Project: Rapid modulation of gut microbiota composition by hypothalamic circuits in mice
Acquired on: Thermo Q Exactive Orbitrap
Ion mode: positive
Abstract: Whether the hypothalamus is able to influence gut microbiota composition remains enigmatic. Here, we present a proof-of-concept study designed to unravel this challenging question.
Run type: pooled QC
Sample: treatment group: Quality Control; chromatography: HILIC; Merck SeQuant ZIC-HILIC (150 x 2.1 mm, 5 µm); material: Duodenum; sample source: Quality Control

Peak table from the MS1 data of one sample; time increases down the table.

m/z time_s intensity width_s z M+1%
60.0447 1752 8.5e5 54 1 3
76.0393 1752 6.2e5 112 - -
130.0651 1752 3.2e4 154 - -
187.0866 1752 2.9e4 161 - -
82.0481 1755 7.9e5 35 1 8
369.3512 1755 1.1e5 67 - -
101.0710 1755 9.3e4 135 - -
127.0502 1755 7.7e4 77 - -
355.2835 1755 5.7e4 93 - -
331.2834 1755 4.4e4 90 - -
304.2630 1755 3.9e4 38 - -
169.1335 1755 3.3e4 106 - -
126.1277 1755 3.3e4 22 - -
146.0600 1755 3.2e4 148 - -
211.1076 1755 3.1e4 103 - -
228.1704 1755 2.9e4 32 - -
132.1070 1755 2.9e4 32 - -
103.0947 1758 7.0e4 80 - -
95.0635 1758 5.4e4 19 - -
782.5670 1758 3.7e4 67 - -
284.2944 1758 3.2e4 96 - -
226.1548 1758 3.0e4 29 - -
167.0927 1758 3.0e4 38 - -
297.2417 1758 2.9e4 29 - -
341.3041 1758 2.6e4 51 - -
83.0758 1761 3.7e4 45 - -
183.0764 1761 2.9e4 42 - -
240.1340 1761 2.6e4 51 - -
83.0631 1768 6.4e5 35 - -
83.0803 1768 3.2e5 16 - -
786.5985 1768 5.1e4 109 - -
211.1440 1768 3.4e4 38 - -
195.1129 1768 3.4e4 144 - -
116.0706 1771 1.7e6 16 - -
137.0458 1771 1.3e6 142 - -
104.0706 1771 8.3e5 68 - -
74.0965 1771 7.5e5 13 - -
60.0811 1771 3.9e5 93 - -
376.3407 1771 3.6e4 19 - -
327.2012 1771 2.9e4 125 - -
